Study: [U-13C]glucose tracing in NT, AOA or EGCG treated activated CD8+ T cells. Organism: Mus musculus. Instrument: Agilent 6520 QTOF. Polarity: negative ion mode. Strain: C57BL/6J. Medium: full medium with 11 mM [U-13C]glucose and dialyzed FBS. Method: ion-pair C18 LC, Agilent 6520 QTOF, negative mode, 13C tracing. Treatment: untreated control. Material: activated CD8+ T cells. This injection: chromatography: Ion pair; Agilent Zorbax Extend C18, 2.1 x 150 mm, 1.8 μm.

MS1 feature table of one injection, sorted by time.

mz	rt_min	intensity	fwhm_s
475.010	1.57	1.6e3	7
447.014	1.57	1.6e3	6
234.997	1.57	1.6e3	7
150.998	1.57	1.6e3	11
341.003	1.57	3.4e3	10
417.016	1.57	2.4e3	1
313.004	1.57	2.3e3	2
345.001	1.57	2.1e3	7
467.011	1.57	1.9e3	7
255.016	1.57	1.9e3	3
278.993	1.57	1.9e3	11
283.006	1.57	1.8e3	7
212.998	1.57	1.7e3	1
519.015	1.57	1.5e3	14
551.017	1.57	1.5e3	10
461.016	1.57	1.5e3	1
517.016	1.57	1.5e3	11
479.017	1.57	1.4e3	7
493.010	1.57	1.3e3	10
361.000	1.57	2.6e3	11
299.002	1.57	1.9e3	9
365.012	1.57	1.7e3	2
347.005	1.57	1.7e3	4
463.012	1.57	1.7e3	5
531.010	1.57	1.5e3	10
301.062	1.57	1.4e3	1
491.011	1.57	1.4e3	10
523.008	1.57	1.3e3	7
497.019	1.57	1.3e3	6
407.005	1.58	2.2e3	8
431.008	1.58	2.0e3	5
409.006	1.58	1.9e3	8
501.012	1.58	1.8e3	3
236.997	1.58	1.7e3	4
479.011	1.58	1.4e3	4
527.019	1.58	1.2e3	5
143.071	1.58	1.2e3	2
305.013	1.58	2.5e3	2
329.000	1.58	2.0e3	9
445.010	1.58	1.7e3	7
529.015	1.58	1.3e3	3
515.018	1.58	1.3e3	5
569.019	1.58	1.2e3	8
387.014	1.59	3.4e3	6
425.003	1.59	1.9e3	8
473.005	1.59	1.9e3	2
499.011	1.59	1.4e3	7
447.019	1.59	1.4e3	2
218.996	1.59	2.0e3	2
465.012	1.59	1.8e3	5
483.010	1.59	1.7e3	1
277.142	1.59	1.7e3	2
533.014	1.59	1.3e3	8
355.011	1.59	3.2e3	8
220.999	1.59	1.4e3	6
276.996	1.60	3.5e3	10
343.002	1.60	2.6e3	13
369.004	1.60	2.6e3	6
305.009	1.60	2.3e3	11
417.010	1.60	2.1e3	4
180.988	1.60	1.9e3	6
443.008	1.60	1.9e3	13
411.005	1.60	1.8e3	8
447.011	1.60	1.6e3	3
429.004	1.60	1.4e3	2
507.010	1.60	1.4e3	6
547.017	1.60	1.3e3	3
192.996	1.60	1.3e3	6
213.001	1.61	2.2e3	3
317.001	1.61	1.7e3	1
221.079	1.61	1.6e3	1
187.009	1.61	1.2e3	2
445.003	1.61	1.5e3	1
321.007	1.62	2.3e3	11
431.184	1.62	4.2e3	2
421.155	1.62	3.5e3	2
271.136	1.62	2.9e3	2
230.999	1.62	2.0e3	10
399.012	1.62	1.9e3	5
194.997	1.62	1.8e3	2
255.018	1.62	1.6e3	3
255.013	1.63	1.7e3	5
205.006	1.63	1.2e3	4
271.226	1.63	2.1e3	1
193.085	1.63	1.5e3	1
198.994	1.63	2.1e3	2
242.991	1.63	2.0e3	3
185.081	1.64	2.8e3	1
293.176	1.64	2.5e3	1
194.993	1.64	3.1e3	3
130.992	1.64	2.9e3	2
195.810	1.64	2.8e3	4
191.011	1.64	1.9e3	3
326.028	1.64	1.2e3	7
162.998	1.65	4.0e3	2
159.007	1.65	1.9e3	6
197.808	1.65	3.0e3	4
231.003	1.65	1.5e3	2
224.999	1.65	2.5e3	11
345.001	1.65	1.9e3	4
271.008	1.66	1.7e3	6
199.804	1.66	1.5e3	3
228.996	1.66	1.7e3	10
254.031	1.66	1.7e3	1
233.003	1.66	1.4e3	1
138.055	1.67	3.2e3	1
379.000	1.67	2.0e3	2
744.958	1.67	1.3e3	2
423.008	1.67	4.3e3	2
441.004	1.67	3.3e3	3
375.002	1.67	2.7e3	9
247.001	1.67	2.5e3	2
220.997	1.67	2.2e3	3
427.007	1.67	2.1e3	12
349.004	1.67	2.0e3	12
267.002	1.67	2.0e3	11
509.010	1.67	1.7e3	3
210.997	1.67	1.7e3	4
485.008	1.67	1.7e3	7
329.003	1.67	1.6e3	4
549.009	1.67	1.6e3	2
507.010	1.67	1.5e3	2
499.009	1.67	1.4e3	2
541.014	1.67	1.3e3	10
405.013	1.68	4.6e3	1
408.997	1.68	4.5e3	1
301.003	1.68	4.4e3	2
630.970	1.68	4.4e3	1
371.004	1.68	4.3e3	2
357.001	1.68	4.2e3	12
369.002	1.68	4.2e3	1
287.000	1.68	4.1e3	2
344.995	1.68	4.1e3	1
353.004	1.68	3.8e3	2
351.003	1.68	3.8e3	4
337.009	1.68	3.7e3	10
280.995	1.68	3.7e3	2
236.998	1.68	3.5e3	2
437.011	1.68	3.5e3	3
387.011	1.68	3.5e3	2
232.995	1.68	3.4e3	1
401.009	1.68	3.4e3	13
473.007	1.68	3.1e3	2
419.009	1.68	2.9e3	9
283.000	1.68	2.9e3	1
389.005	1.68	2.9e3	10
433.011	1.68	2.9e3	11
367.007	1.68	2.9e3	2
385.007	1.68	2.9e3	12
403.007	1.68	2.9e3	2
449.009	1.68	2.7e3	12
285.001	1.68	2.6e3	11
435.008	1.68	2.6e3	12
251.005	1.68	2.5e3	3
451.010	1.68	2.5e3	3
399.009	1.68	2.5e3	2
200.999	1.68	2.4e3	2
415.012	1.68	2.3e3	1
471.009	1.68	2.3e3	13
469.015	1.68	2.2e3	13
347.004	1.68	2.2e3	4
459.002	1.68	2.1e3	1
365.009	1.68	2.1e3	12
445.005	1.68	2.1e3	1
501.013	1.68	2.0e3	2
465.014	1.68	2.0e3	3
413.007	1.68	2.0e3	19
467.010	1.68	2.0e3	4
328.998	1.68	1.9e3	3
483.010	1.68	1.9e3	5
680.973	1.68	1.8e3	1
397.010	1.68	1.8e3	9
447.013	1.68	1.8e3	8
457.006	1.68	1.7e3	4
551.012	1.68	1.7e3	3
299.006	1.68	1.7e3	2
537.013	1.68	1.6e3	13
523.012	1.68	1.6e3	1
477.012	1.68	1.6e3	13
517.011	1.68	1.6e3	7
497.017	1.68	1.5e3	4
216.998	1.68	1.4e3	9
547.014	1.68	1.4e3	8
563.022	1.68	1.4e3	2
479.015	1.68	1.4e3	5
565.018	1.68	1.4e3	2
569.016	1.68	1.3e3	6
461.011	1.68	1.3e3	7
521.010	1.68	1.3e3	18
579.023	1.68	1.2e3	2
256.998	1.68	4.5e3	1
289.004	1.68	4.4e3	2
303.003	1.68	3.5e3	3
212.998	1.68	3.4e3	1
207.001	1.68	3.2e3	4
383.011	1.68	2.6e3	10
421.009	1.68	2.6e3	11
100.934	1.68	2.5e3	2
431.003	1.68	2.3e3	2
317.008	1.68	2.2e3	3
395.003	1.68	2.2e3	10
381.005	1.68	2.2e3	9
204.999	1.68	2.1e3	2
168.994	1.68	2.0e3	3
174.999	1.68	1.9e3	5
103.022	1.68	1.7e3	1
125.023	1.68	1.5e3	1
535.010	1.68	1.4e3	2
525.014	1.68	1.3e3	3
170.993	1.68	1.2e3	6
144.924	1.68	1.2e3	1
194.997	1.69	2.6e3	1
223.010	1.69	2.2e3	9
188.995	1.69	2.2e3	1
197.038	1.69	1.6e3	2
269.140	1.69	1.4e3	2
186.988	1.70	2.9e3	1
191.010	1.70	2.7e3	3
181.993	1.70	1.7e3	2
214.990	1.70	4.6e3	2
133.007	1.70	3.4e3	1
270.037	1.70	3.2e3	2
142.993	1.71	2.9e3	3
317.013	1.71	1.6e3	1
87.008	1.71	1.3e3	5
157.050	1.71	4.6e3	2
216.989	1.71	2.0e3	2
357.005	1.71	1.8e3	1
271.013	1.71	1.5e3	2
160.840	1.72	3.9e3	2
280.992	1.72	1.8e3	5
445.015	1.72	1.2e3	3
160.841	1.72	3.9e3	5
252.999	1.72	2.0e3	3
278.996	1.72	1.6e3	3
394.999	1.72	1.5e3	2
119.035	1.72	1.4e3	11
369.017	1.72	1.3e3	2
219.979	1.72	1.2e3	3
351.002	1.73	1.9e3	2
303.009	1.73	1.5e3	3
271.009	1.73	1.4e3	1
267.009	1.73	1.3e3	2
261.001	1.73	1.2e3	2
269.003	1.73	2.2e3	2
127.075	1.73	1.4e3	2
239.008	1.73	1.2e3	2
179.035	1.74	2.3e3	2
299.011	1.74	1.6e3	3
365.010	1.74	1.5e3	5
164.835	1.74	1.4e3	5
114.991	1.74	1.8e3	10
317.005	1.74	1.6e3	2
162.838	1.75	3.7e3	5
244.996	1.75	2.1e3	2
234.999	1.75	1.5e3	5
351.005	1.75	2.1e3	2
345.006	1.75	1.8e3	4
191.007	1.75	1.6e3	3
489.004	1.75	1.3e3	3
273.011	1.76	2.2e3	4
330.996	1.76	1.9e3	3
207.004	1.76	1.4e3	3
357.000	1.76	2.1e3	3
289.008	1.76	1.8e3	2
236.996	1.76	1.7e3	2
477.010	1.76	1.5e3	3
285.000	1.76	1.4e3	2
483.007	1.76	1.3e3	3
195.810	1.77	4.2e3	5
199.804	1.77	2.5e3	5
153.066	1.77	2.5e3	2
162.993	1.77	1.6e3	3
347.004	1.77	1.3e3	4
239.002	1.77	1.2e3	4
212.982	1.77	3.5e3	2
383.012	1.77	1.8e3	6
377.006	1.77	1.6e3	6
415.007	1.77	1.6e3	2
580.990	1.77	1.2e3	2
283.012	1.78	1.9e3	3
299.005	1.78	1.8e3	2
381.007	1.78	1.7e3	1
425.000	1.78	1.5e3	3
271.008	1.78	1.4e3	2
241.005	1.78	2.9e3	2
337.007	1.78	2.0e3	3
179.033	1.78	2.3e3	2
159.008	1.78	2.0e3	1
145.086	1.79	4.3e3	1
455.005	1.79	2.0e3	2
186.001	1.79	1.7e3	2
311.002	1.79	1.5e3	6
471.004	1.79	1.2e3	1
291.005	1.79	2.8e3	3
121.029	1.79	1.8e3	1
530.994	1.79	1.6e3	2
118.030	1.79	1.3e3	1
117.054	1.80	4.1e3	1
106.004	1.80	2.0e3	1
339.002	1.81	4.5e3	2
214.997	1.81	4.2e3	1
437.006	1.81	4.6e3	2
409.004	1.81	4.5e3	3
425.009	1.81	4.5e3	1
371.003	1.81	4.4e3	3
469.010	1.81	4.4e3	2
405.007	1.81	4.3e3	2
483.014	1.81	4.3e3	2
403.004	1.81	4.2e3	2
250.998	1.81	4.2e3	2
419.006	1.81	4.2e3	2
176.038	1.81	4.2e3	1
485.005	1.81	4.0e3	2
283.002	1.81	3.9e3	2
569.019	1.81	3.8e3	1
421.008	1.81	3.7e3	2
535.012	1.81	3.7e3	2
389.005	1.81	3.7e3	2
453.009	1.81	3.6e3	2
210.994	1.81	3.5e3	2
175.001	1.81	2.8e3	1
159.065	1.81	2.7e3	2
703.027	1.81	2.1e3	2
146.990	1.81	2.1e3	1
679.025	1.81	2.0e3	2
173.080	1.81	1.4e3	1
225.001	1.82	4.7e3	1
557.018	1.82	4.7e3	1
429.009	1.82	4.7e3	2
511.012	1.82	4.6e3	1
575.017	1.82	4.6e3	1
543.014	1.82	4.6e3	1
549.010	1.82	4.6e3	2
529.013	1.82	4.5e3	2
605.023	1.82	4.5e3	2
517.011	1.82	4.5e3	1
573.023	1.82	4.4e3	1
497.011	1.82	4.4e3	2
623.025	1.82	4.3e3	1
659.027	1.82	4.3e3	1
589.020	1.82	4.3e3	1
489.013	1.82	4.3e3	2
631.011	1.82	4.3e3	1
555.023	1.82	4.3e3	2
591.026	1.82	4.3e3	1
519.016	1.82	4.2e3	2
539.017	1.82	4.2e3	2
593.016	1.82	4.2e3	1
607.018	1.82	4.2e3	2
523.019	1.82	4.2e3	1
599.012	1.82	4.2e3	1
487.014	1.82	4.2e3	2
505.018	1.82	4.1e3	2
415.012	1.82	4.1e3	2
677.023	1.82	4.1e3	1
501.014	1.82	4.1e3	1
471.010	1.82	4.1e3	2
457.013	1.82	4.1e3	1
641.025	1.82	4.0e3	2
611.017	1.82	3.9e3	1
567.016	1.82	3.9e3	1
553.021	1.82	3.9e3	1
521.015	1.82	3.9e3	2
537.018	1.82	3.8e3	2
651.023	1.82	3.8e3	2
619.023	1.82	3.8e3	1
551.017	1.82	3.8e3	2
621.019	1.82	3.8e3	1
565.017	1.82	3.7e3	1
603.021	1.82	3.7e3	2
673.022	1.82	3.7e3	1
455.012	1.82	3.7e3	3
639.021	1.82	3.7e3	1
633.018	1.82	3.6e3	2
663.017	1.82	3.6e3	1
671.021	1.82	3.6e3	1
439.008	1.82	3.5e3	2
655.026	1.82	3.5e3	1
653.022	1.82	3.5e3	1
705.026	1.82	3.5e3	1
637.027	1.82	3.5e3	1
657.023	1.82	3.4e3	1
601.018	1.82	3.4e3	2
585.020	1.82	3.4e3	1
617.019	1.82	3.3e3	1
92.034	1.82	3.3e3	1
643.017	1.82	3.2e3	1
635.023	1.82	3.2e3	1
597.018	1.82	3.2e3	2
583.017	1.82	3.2e3	1
689.023	1.82	3.2e3	1
675.018	1.82	3.2e3	1
615.019	1.82	3.1e3	2
687.029	1.82	3.1e3	1
661.019	1.82	3.0e3	1
168.994	1.82	3.0e3	1
707.021	1.82	2.8e3	1
741.023	1.82	2.8e3	1
727.024	1.82	2.8e3	2
